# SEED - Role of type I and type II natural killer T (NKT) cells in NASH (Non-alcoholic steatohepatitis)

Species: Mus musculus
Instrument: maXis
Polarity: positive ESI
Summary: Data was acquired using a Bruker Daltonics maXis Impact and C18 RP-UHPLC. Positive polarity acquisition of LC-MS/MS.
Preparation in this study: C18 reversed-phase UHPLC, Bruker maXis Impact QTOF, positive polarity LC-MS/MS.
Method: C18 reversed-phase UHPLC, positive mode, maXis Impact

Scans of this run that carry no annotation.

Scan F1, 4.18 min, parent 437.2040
msms <- data.frame(mz_values = c(86.0977, 91.0533, 110.0715, 120.0819, 130.0640, 136.0756, 181.0504, 189.0557, 216.1046, 247.0811, 259.0955, 287.1426, 300.0666, 303.1107, 378.0959, 379.1018, 420.1423, 435.2550, 435.2947, 437.2046),
  intensity_values = c(10, 6, 11, 18, 7, 8, 9, 5, 5, 5, 7, 6, 5, 6, 21, 7, 17, 5, 10, 100))

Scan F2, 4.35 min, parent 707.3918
msms <- data.frame(mz_values = c(86.0975, 120.0810, 201.1244, 219.1357, 229.1182, 231.0607, 233.1642, 247.1433, 261.1603, 314.2087, 330.1309, 342.2024, 343.2037, 366.2031, 376.1862, 461.2756, 477.1982, 489.2719, 490.2750, 574.3574, 602.3555, 707.3952),
  intensity_values = c(48, 33, 16, 12, 63, 10, 49, 11, 55, 17, 38, 100, 21, 10, 28, 23, 15, 53, 20, 10, 18, 11))

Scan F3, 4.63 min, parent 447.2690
msms <- data.frame(mz_values = c(104.0543, 110.0698, 133.0337, 136.0602, 137.0613, 140.0708, 156.0774, 160.0960, 272.1616, 351.1778, 387.0781, 404.2953, 444.3519, 445.2636, 447.2727),
  intensity_values = c(6, 12, 5, 21, 6, 7, 10, 6, 6, 6, 8, 12, 10, 13, 100))

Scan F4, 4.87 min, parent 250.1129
msms <- data.frame(mz_values = c(134.0457, 135.0506, 152.0548, 156.9910, 160.0764, 165.0226, 166.0200, 176.1035, 182.0490, 183.0525, 189.1158, 194.0482, 204.1392, 250.1110),
  intensity_values = c(47, 5, 12, 5, 9, 20, 5, 9, 100, 13, 7, 13, 23, 7))

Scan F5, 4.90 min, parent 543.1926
msms <- data.frame(mz_values = c(147.1154, 159.0921, 159.1159, 189.0896, 427.2105, 443.1918, 445.2218, 446.2288, 449.6734, 451.1603, 463.2441, 525.1841, 527.3011, 541.2697, 541.3115, 543.1946),
  intensity_values = c(36, 44, 48, 35, 39, 49, 100, 44, 35, 42, 38, 43, 36, 61, 72, 67))

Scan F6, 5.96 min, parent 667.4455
msms <- data.frame(mz_values = c(335.1935, 337.2351, 353.2001, 354.2063, 355.2017, 371.2104, 372.2162, 373.2144),
  intensity_values = c(4, 2, 100, 18, 4, 84, 19, 4))

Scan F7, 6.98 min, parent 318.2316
msms <- data.frame(mz_values = c(69.0713, 81.0711, 83.0903, 93.0705, 95.0874, 97.1009, 105.0701, 107.0862, 109.1025, 110.9752, 119.0858, 128.9865, 133.1012, 145.1018, 146.9952, 163.1454, 217.0785, 222.0733),
  intensity_values = c(38, 67, 34, 61, 84, 50, 55, 100, 73, 36, 79, 39, 63, 37, 56, 34, 34, 33))

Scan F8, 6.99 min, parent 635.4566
msms <- data.frame(mz_values = c(337.2055, 338.2091, 339.2056, 355.2154, 356.2184, 357.2180, 635.4583),
  intensity_values = c(83, 19, 3, 100, 18, 3, 5))

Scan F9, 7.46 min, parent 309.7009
msms <- data.frame(mz_values = c(97.9910, 107.0855, 119.0847, 121.1021, 133.1005, 159.0332, 161.1326, 175.1443, 177.0924, 199.1292, 210.1378, 213.1385, 219.1334, 222.1512, 226.1516, 230.1507, 231.1561, 239.1549, 240.1620, 248.1606, 257.1706, 260.9171),
  intensity_values = c(5, 5, 5, 6, 8, 5, 5, 5, 4, 5, 5, 14, 7, 7, 5, 17, 7, 100, 9, 29, 6, 4))

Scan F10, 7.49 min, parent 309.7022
msms <- data.frame(mz_values = c(97.9925, 107.0853, 109.0993, 121.0998, 133.0988, 135.1161, 141.0238, 151.1132, 159.0339, 159.1158, 161.1335, 162.0815, 173.1335, 189.1632, 199.1239, 213.1391, 219.1389, 222.1514, 230.1519, 231.1554, 239.1554, 248.1611),
  intensity_values = c(8, 5, 6, 4, 5, 5, 5, 4, 5, 5, 6, 4, 4, 6, 5, 11, 15, 5, 14, 5, 100, 31))

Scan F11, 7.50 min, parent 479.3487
msms <- data.frame(mz_values = c(477.2892, 479.3502),
  intensity_values = c(4, 100))

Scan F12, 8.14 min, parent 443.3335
msms <- data.frame(mz_values = c(121.1029, 135.1185, 136.0747, 151.0757, 152.0787, 161.1308, 165.0603, 165.0879, 190.1681, 191.1062, 203.1773, 443.3329),
  intensity_values = c(6, 6, 11, 32, 6, 5, 6, 5, 5, 8, 16, 100))

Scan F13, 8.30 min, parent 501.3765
msms <- data.frame(mz_values = c(218.1176, 242.1166, 372.2164, 373.2224, 463.3187, 481.3226, 482.3306, 484.3123, 499.3401, 501.3769),
  intensity_values = c(3, 3, 23, 5, 2, 3, 2, 3, 100, 47))

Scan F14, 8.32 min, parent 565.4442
msms <- data.frame(mz_values = c(293.1639, 293.2083, 294.2129, 295.2235, 296.2268, 563.2626, 563.3906, 565.4441),
  intensity_values = c(1, 13, 3, 11, 2, 1, 1, 100))

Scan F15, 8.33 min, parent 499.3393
msms <- data.frame(mz_values = c(218.1159, 242.1204, 257.1415, 358.2014, 372.2149, 373.2209, 484.3073, 496.5728, 497.3599, 499.3402),
  intensity_values = c(9, 10, 3, 3, 65, 13, 11, 5, 20, 100))

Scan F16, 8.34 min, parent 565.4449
msms <- data.frame(mz_values = c(161.1349, 293.1752, 293.2087, 294.2105, 295.2233, 296.2310, 563.3390, 563.4298, 565.4440),
  intensity_values = c(1, 1, 15, 3, 12, 3, 2, 13, 100))

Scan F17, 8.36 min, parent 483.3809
msms <- data.frame(mz_values = c(187.0345, 191.1011, 451.3548, 453.3692, 454.3723, 480.2696, 480.5630, 481.2686, 481.3644, 483.3798),
  intensity_values = c(6, 4, 13, 27, 8, 3, 4, 6, 70, 100))

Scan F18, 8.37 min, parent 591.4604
msms <- data.frame(mz_values = c(293.2080, 294.2112, 321.2401, 322.2442, 589.4304, 591.4597),
  intensity_values = c(11, 2, 11, 3, 5, 100))

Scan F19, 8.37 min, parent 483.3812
msms <- data.frame(mz_values = c(156.9595, 162.0209, 187.0372, 409.3014, 451.3535, 453.3682, 481.2802, 481.3654, 483.3830),
  intensity_values = c(6, 5, 13, 7, 7, 19, 6, 94, 100))

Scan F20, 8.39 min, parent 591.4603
msms <- data.frame(mz_values = c(293.2081, 294.2122, 321.2390, 322.2435, 323.2432, 447.2170, 460.2304, 461.2323, 462.2349, 492.2525, 505.2226, 506.2245, 520.2422, 533.2561, 534.2595, 535.2646, 561.2515, 564.2342, 565.2797, 575.2612, 589.4279, 591.4599),
  intensity_values = c(15, 3, 13, 2, 1, 1, 2, 2, 1, 1, 2, 1, 1, 18, 5, 1, 1, 1, 1, 1, 2, 100))

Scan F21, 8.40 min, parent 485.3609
msms <- data.frame(mz_values = c(187.0373, 453.3704, 482.3723, 483.3044, 483.3791, 485.3607),
  intensity_values = c(2, 3, 3, 3, 12, 100))

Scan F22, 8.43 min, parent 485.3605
msms <- data.frame(mz_values = c(482.3702, 483.3777, 485.3602),
  intensity_values = c(6, 12, 100))

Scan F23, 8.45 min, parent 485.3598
msms <- data.frame(mz_values = c(482.3629, 483.3813, 485.3604),
  intensity_values = c(7, 11, 100))

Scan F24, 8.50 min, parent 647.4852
msms <- data.frame(mz_values = c(333.2393, 334.2425, 337.2346, 338.2381, 339.2401, 647.4846),
  intensity_values = c(16, 4, 100, 21, 3, 40))

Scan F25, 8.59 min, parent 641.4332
msms <- data.frame(mz_values = c(117.0907, 123.1165, 149.1301, 261.2205, 279.2339, 331.2222, 337.2345, 341.2036, 343.2176, 552.2791, 639.2834, 639.4567, 641.4357),
  intensity_values = c(3, 2, 3, 3, 5, 3, 6, 3, 4, 2, 4, 6, 100))

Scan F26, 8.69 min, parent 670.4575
msms <- data.frame(mz_values = c(117.0913, 175.1317, 389.2477, 670.4558),
  intensity_values = c(5, 3, 3, 100))

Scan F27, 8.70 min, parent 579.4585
msms <- data.frame(mz_values = c(87.0453, 185.9891, 295.2221, 296.2317, 307.2238, 308.2261, 576.4148, 577.3886, 579.4583),
  intensity_values = c(2, 1, 9, 1, 15, 3, 2, 2, 100))

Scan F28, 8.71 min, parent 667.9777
msms <- data.frame(mz_values = c(117.0909, 389.2566, 597.4113, 648.4449, 665.4706),
  intensity_values = c(100, 56, 64, 40, 41))

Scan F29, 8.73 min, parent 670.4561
msms <- data.frame(mz_values = c(117.0904, 369.2056, 670.4573),
  intensity_values = c(4, 3, 100))

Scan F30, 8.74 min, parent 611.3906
msms <- data.frame(mz_values = c(73.0494, 87.0463, 88.0493, 91.0552, 223.0648, 225.0409, 281.0542, 299.0631, 355.0728, 356.0726, 357.0651, 359.0255, 479.2467, 548.2751, 588.3887, 588.8947, 608.2043, 608.2944, 609.2983, 611.3895),
  intensity_values = c(4, 6, 4, 4, 7, 6, 4, 7, 11, 5, 4, 6, 5, 11, 7, 7, 4, 33, 11, 100))

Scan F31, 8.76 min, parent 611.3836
msms <- data.frame(mz_values = c(87.0449, 203.1254, 285.0091, 355.0656, 479.2490, 480.2592, 548.2714, 588.3824, 608.2993, 608.4814, 609.2959, 611.3896),
  intensity_values = c(10, 5, 5, 13, 8, 5, 5, 5, 23, 14, 8, 100))

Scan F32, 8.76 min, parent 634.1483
msms <- data.frame(mz_values = c(223.0607, 224.0629, 225.0593, 226.9506, 285.0104, 286.0101, 287.0067, 299.0639, 300.0635, 301.0586, 302.0625, 355.0647, 356.0676, 357.0700, 358.0666, 359.0276, 359.0656, 374.0990, 375.0943, 631.4586, 632.4424, 634.1507),
  intensity_values = c(44, 19, 44, 45, 23, 20, 53, 30, 15, 34, 25, 16, 28, 73, 76, 18, 29, 18, 18, 21, 20, 100))

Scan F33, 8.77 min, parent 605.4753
msms <- data.frame(mz_values = c(307.2239, 308.2270, 321.2388, 322.2444, 603.4044, 605.4750),
  intensity_values = c(16, 3, 10, 2, 1, 100))

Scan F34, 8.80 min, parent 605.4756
msms <- data.frame(mz_values = c(307.2232, 308.2303, 321.2379, 322.2438, 547.2751, 603.4111, 605.4744),
  intensity_values = c(19, 4, 10, 3, 1, 1, 100))

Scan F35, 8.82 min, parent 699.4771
msms <- data.frame(mz_values = c(117.0892, 175.1344, 226.9499, 233.1761, 311.2973, 389.2484, 699.4760),
  intensity_values = c(3, 7, 4, 6, 3, 5, 100))

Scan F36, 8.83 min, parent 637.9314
msms <- data.frame(mz_values = c(87.0447, 90.9780, 226.9496, 322.8652, 617.4073, 635.1502, 635.4269, 636.1544),
  intensity_values = c(100, 36, 67, 25, 44, 79, 71, 26))

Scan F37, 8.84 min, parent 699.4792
msms <- data.frame(mz_values = c(117.0900, 175.1333, 186.1238, 226.9494, 505.3223, 699.4783),
  intensity_values = c(7, 4, 7, 7, 4, 100))

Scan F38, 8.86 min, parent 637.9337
msms <- data.frame(mz_values = c(87.0433, 158.9632, 226.9516, 617.4108, 635.4166),
  intensity_values = c(100, 48, 60, 52, 43))

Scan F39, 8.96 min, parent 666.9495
msms <- data.frame(mz_values = c(87.0453, 203.1269, 524.4975, 597.4141, 599.4384, 646.4265, 646.9292, 663.4621, 664.4547),
  intensity_values = c(100, 31, 25, 21, 35, 31, 41, 36, 28))

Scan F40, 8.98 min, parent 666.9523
msms <- data.frame(mz_values = c(87.0445, 524.5122, 591.3808, 597.4061, 599.4261, 600.4346, 621.4031, 646.9257, 664.4202),
  intensity_values = c(62, 26, 18, 20, 100, 41, 21, 20, 22))

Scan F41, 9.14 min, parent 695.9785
msms <- data.frame(mz_values = c(87.0456, 203.1227, 226.9504, 261.1657, 417.2455, 675.4581),
  intensity_values = c(100, 29, 22, 19, 28, 24))

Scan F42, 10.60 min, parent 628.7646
msms <- data.frame(mz_values = c(117.0900, 175.1333, 218.9162, 226.9517, 233.1769, 447.2896, 467.3081, 496.3288, 505.3369, 563.3792, 621.4249, 625.4822, 626.4815, 628.7617),
  intensity_values = c(10, 6, 6, 6, 6, 7, 7, 5, 7, 9, 5, 19, 15, 100))

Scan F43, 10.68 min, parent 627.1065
msms <- data.frame(mz_values = c(90.9794, 117.0905, 157.1057, 158.9662, 175.1328, 216.1339, 216.9227, 226.9527, 233.1743, 313.1974, 380.2462, 389.2495, 438.2912, 438.7914, 447.2912, 467.8178, 496.3336, 505.3313, 563.3776, 621.4164, 624.0504, 625.4722),
  intensity_values = c(54, 49, 35, 61, 37, 31, 53, 100, 40, 51, 45, 49, 66, 37, 88, 31, 36, 53, 55, 53, 38, 49))

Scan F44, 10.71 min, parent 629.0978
msms <- data.frame(mz_values = c(90.9783, 117.0894, 158.9642, 216.1370, 226.9483, 313.1960, 355.0717, 371.2400, 380.2502, 389.2526, 409.2676, 409.7714, 438.2821, 447.2960, 467.3105, 467.8098, 505.3406, 563.3811, 621.4203, 622.4281, 627.5056, 629.0954),
  intensity_values = c(3, 6, 5, 3, 4, 4, 5, 5, 3, 5, 4, 3, 5, 7, 6, 5, 4, 5, 7, 3, 3, 100))

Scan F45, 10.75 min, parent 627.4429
msms <- data.frame(mz_values = c(90.9779, 115.0742, 158.9648, 216.1374, 216.9219, 226.9538, 299.0627, 355.0709, 380.2407, 389.2532, 438.2902, 447.2910, 467.3128, 505.3281, 563.3798, 621.4139, 624.0377, 625.4825),
  intensity_values = c(59, 35, 70, 35, 40, 100, 32, 50, 28, 51, 62, 61, 41, 33, 62, 62, 47, 51))

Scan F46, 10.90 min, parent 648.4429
msms <- data.frame(mz_values = c(90.9779, 117.0913, 158.9643, 162.9979, 175.0394, 215.1455, 216.9248, 226.9523, 380.2457, 389.2513, 409.2667, 438.2895, 438.7887, 447.2976, 448.2981, 505.3325, 563.3671, 621.4280, 646.4220, 646.9368, 648.4429),
  intensity_values = c(3, 6, 3, 3, 3, 3, 4, 6, 5, 6, 7, 6, 3, 3, 3, 7, 4, 5, 4, 4, 100))

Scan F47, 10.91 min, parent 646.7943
msms <- data.frame(mz_values = c(90.9774, 117.0900, 158.9644, 175.1314, 218.9199, 226.9505, 291.2169, 313.1978, 331.2138, 389.2490, 409.2659, 438.2895, 447.2853, 467.8117, 487.3232, 496.8352, 505.3277, 525.3486, 563.3879, 621.4169, 622.4221),
  intensity_values = c(33, 98, 56, 100, 35, 86, 33, 51, 36, 46, 57, 87, 70, 62, 33, 43, 45, 70, 59, 40, 63))

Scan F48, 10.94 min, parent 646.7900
msms <- data.frame(mz_values = c(117.0899, 157.1277, 158.9647, 175.1306, 186.1240, 226.9538, 371.2419, 380.2486, 389.2512, 409.2643, 438.2869, 438.7862, 447.2917, 467.3081, 496.3267, 496.8395, 505.3310, 525.8563, 563.3735, 564.3907, 621.4197, 622.4241),
  intensity_values = c(53, 32, 51, 32, 60, 32, 31, 47, 54, 98, 40, 54, 100, 58, 37, 33, 60, 28, 43, 29, 38, 33))

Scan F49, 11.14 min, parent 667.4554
msms <- data.frame(mz_values = c(87.0446, 90.9797, 117.0921, 158.9641, 162.9984, 215.1452, 226.9487, 243.9425, 351.2238, 389.2541, 409.2688, 438.2863, 447.2961, 525.3519, 563.3748, 667.4536),
  intensity_values = c(7, 18, 7, 23, 14, 6, 61, 6, 8, 8, 7, 8, 7, 6, 8, 100))

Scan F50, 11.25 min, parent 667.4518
msms <- data.frame(mz_values = c(87.0434, 90.9785, 99.0824, 117.0920, 157.1031, 158.9629, 226.9494, 371.2411, 389.2508, 409.2667, 438.2896, 447.2938, 458.3016, 467.3115, 467.8180, 496.3318, 505.3399, 506.3410, 525.3484, 563.3772, 621.4189, 667.4557),
  intensity_values = c(3, 6, 2, 6, 5, 7, 9, 3, 5, 5, 6, 6, 3, 6, 3, 4, 5, 2, 2, 4, 7, 100))

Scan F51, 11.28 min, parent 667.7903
msms <- data.frame(mz_values = c(87.0442, 90.9776, 117.0920, 158.9630, 226.9528, 313.1985, 331.2088, 342.2211, 371.2424, 380.2477, 389.2505, 409.2715, 438.2899, 438.7914, 447.2919, 467.3075, 496.3318, 496.8295, 505.3369, 563.3776, 621.4133, 667.7906),
  intensity_values = c(5, 6, 5, 5, 11, 5, 2, 4, 3, 7, 7, 4, 9, 4, 6, 4, 5, 3, 7, 3, 7, 100))

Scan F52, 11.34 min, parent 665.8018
msms <- data.frame(mz_values = c(87.0459, 158.9644, 186.1231, 226.9517, 233.1745, 313.1988, 331.2113, 371.2399, 380.2485, 389.2507, 409.2664, 409.7661, 438.2878, 447.2914, 467.3055, 496.8274, 505.3343, 525.3515, 563.3759, 621.4102, 622.4209, 663.4493),
  intensity_values = c(35, 78, 26, 100, 25, 26, 26, 27, 30, 54, 40, 31, 55, 65, 42, 27, 53, 30, 36, 31, 27, 37))

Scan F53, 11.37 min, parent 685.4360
msms <- data.frame(mz_values = c(158.9630, 216.9221, 226.9490, 243.9447, 496.2726, 497.2719, 552.3306, 665.4578, 667.4591, 667.8008, 685.4358),
  intensity_values = c(2, 2, 1, 2, 1, 1, 1, 2, 2, 1, 100))

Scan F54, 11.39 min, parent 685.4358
msms <- data.frame(mz_values = c(158.9651, 226.9500, 243.9439, 313.2780, 496.2714, 497.2709, 553.3334, 609.3907, 665.4605, 667.4570, 667.7950, 668.1254, 683.4368, 685.4354),
  intensity_values = c(2, 2, 1, 1, 2, 1, 2, 2, 1, 1, 2, 1, 1, 100))

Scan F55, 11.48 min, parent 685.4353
msms <- data.frame(mz_values = c(87.0457, 158.9658, 226.9495, 273.1908, 389.2532, 409.7705, 438.2881, 447.2878, 505.3326, 552.3292, 563.3777, 609.3875, 621.4227, 665.4573, 685.4338),
  intensity_values = c(2, 2, 4, 2, 3, 3, 3, 2, 2, 2, 2, 2, 3, 2, 100))

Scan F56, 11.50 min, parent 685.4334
msms <- data.frame(mz_values = c(87.0454, 99.0791, 115.0742, 117.0927, 158.9651, 226.9510, 342.2167, 351.2298, 380.2541, 409.2737, 438.2870, 447.2910, 448.2976, 496.2701, 496.3328, 552.3316, 553.3328, 603.4084, 665.4653, 683.4467, 685.4347),
  intensity_values = c(9, 3, 4, 4, 6, 4, 5, 3, 3, 3, 7, 5, 6, 3, 4, 3, 3, 3, 3, 3, 100))

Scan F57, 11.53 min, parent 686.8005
msms <- data.frame(mz_values = c(87.0433, 117.0903, 158.9632, 175.1331, 226.9463, 371.2401, 380.2454, 390.2552, 409.2640, 417.2462, 438.2781, 447.2946, 448.3076, 496.3261, 505.3316, 525.8535, 563.3717, 621.4250, 667.7825, 679.4568, 683.4380, 686.8012),
  intensity_values = c(6, 10, 5, 5, 4, 3, 6, 4, 4, 3, 6, 4, 3, 7, 6, 4, 5, 6, 4, 10, 4, 100))

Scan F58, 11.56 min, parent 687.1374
msms <- data.frame(mz_values = c(87.0451, 117.0900, 158.9659, 175.0350, 175.1303, 313.1914, 342.2185, 371.2467, 380.2447, 389.2409, 409.2667, 438.2831, 447.2925, 467.3064, 467.8088, 505.3342, 554.3726, 563.3746, 679.4554, 685.3585, 685.4315, 687.1362),
  intensity_values = c(6, 3, 3, 2, 3, 3, 3, 3, 4, 3, 6, 3, 3, 6, 3, 5, 4, 3, 4, 3, 22, 100))

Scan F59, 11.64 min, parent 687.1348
msms <- data.frame(mz_values = c(117.0912, 157.1036, 157.1205, 216.9249, 226.9495, 313.2001, 371.2397, 380.2448, 389.2520, 409.2635, 438.2874, 447.2927, 467.3076, 496.3264, 505.3345, 525.3483, 563.3747, 621.4157, 679.4552, 680.4639, 685.4351, 687.1368),
  intensity_values = c(4, 3, 2, 3, 4, 2, 3, 4, 5, 4, 4, 5, 5, 5, 4, 5, 4, 3, 5, 2, 6, 100))

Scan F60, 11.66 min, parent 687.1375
msms <- data.frame(mz_values = c(117.0922, 175.1328, 226.9507, 380.2445, 389.2519, 409.2675, 409.7658, 438.2863, 447.2928, 467.3049, 467.8105, 496.3338, 496.8326, 505.3358, 525.3519, 525.8536, 554.3674, 563.3829, 621.4136, 679.4586, 685.4413, 687.1377),
  intensity_values = c(3, 3, 2, 2, 4, 4, 3, 7, 3, 3, 3, 3, 3, 5, 2, 2, 2, 4, 5, 4, 5, 100))

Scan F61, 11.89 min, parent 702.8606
msms <- data.frame(mz_values = c(87.0469, 90.9768, 117.0910, 158.9645, 162.9963, 226.9504, 298.9747, 313.1964, 362.9254, 389.2538, 409.2644, 430.9156, 438.2851, 438.7977, 447.2895, 496.3289, 496.8310, 525.3569, 679.4490, 690.1309, 690.4707, 699.4495),
  intensity_values = c(8, 7, 7, 32, 6, 100, 5, 5, 14, 7, 15, 6, 10, 6, 8, 10, 10, 5, 5, 5, 8, 7))

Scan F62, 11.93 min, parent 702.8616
msms <- data.frame(mz_values = c(87.0451, 90.9777, 117.0931, 158.9634, 203.1218, 226.9502, 294.9405, 298.9751, 351.2233, 362.9310, 371.2411, 380.2447, 389.2490, 409.2671, 430.9148, 438.2825, 438.7895, 496.3307, 505.3307, 524.3554, 525.8489, 621.4206),
  intensity_values = c(8, 11, 11, 27, 6, 100, 6, 6, 10, 9, 6, 8, 10, 13, 6, 6, 7, 7, 6, 6, 7, 8))

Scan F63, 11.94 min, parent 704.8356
msms <- data.frame(mz_values = c(87.0447, 90.9775, 117.0901, 158.9647, 226.9502, 351.2231, 362.9257, 380.2415, 380.7519, 389.2520, 409.2707, 438.2897, 438.7914, 447.2899, 467.3133, 505.3311, 525.3525, 525.8542, 554.8791, 563.3714, 621.4139, 679.4588),
  intensity_values = c(6, 13, 12, 30, 100, 5, 11, 9, 5, 9, 9, 6, 6, 8, 9, 6, 10, 6, 7, 8, 9, 8))

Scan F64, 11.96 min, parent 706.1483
msms <- data.frame(mz_values = c(90.9786, 117.0905, 158.9639, 162.9996, 226.9510, 298.9690, 362.9252, 380.2462, 389.2550, 409.2661, 438.2873, 438.7913, 447.2891, 467.3055, 467.8142, 496.3341, 505.3300, 525.3529, 554.3782, 621.4249, 679.4691, 706.1476),
  intensity_values = c(3, 4, 13, 5, 35, 3, 6, 5, 8, 7, 9, 3, 4, 3, 3, 4, 3, 5, 5, 3, 5, 100))

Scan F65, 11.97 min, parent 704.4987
msms <- data.frame(mz_values = c(81.0325, 87.0447, 90.9780, 158.9634, 226.9514, 294.9370, 331.2079, 351.2241, 362.9264, 380.2480, 389.2507, 409.2654, 409.7702, 438.2870, 447.2936, 467.3091, 496.8276, 505.3310, 525.3531, 563.3669, 621.4163, 679.4525),
  intensity_values = c(5, 6, 8, 24, 100, 10, 5, 6, 11, 8, 8, 7, 7, 12, 10, 11, 5, 7, 7, 8, 9, 6))

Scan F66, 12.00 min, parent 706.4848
msms <- data.frame(mz_values = c(117.0899, 158.9625, 175.1323, 186.1245, 226.9511, 342.2215, 351.2251, 371.2406, 389.2528, 409.2652, 409.7675, 438.2899, 438.7912, 447.2897, 467.3101, 496.3303, 505.3335, 525.3494, 563.3788, 621.4152, 679.4601, 706.4841),
  intensity_values = c(3, 5, 4, 4, 19, 3, 3, 2, 3, 5, 3, 5, 3, 9, 3, 5, 5, 3, 4, 2, 6, 100))
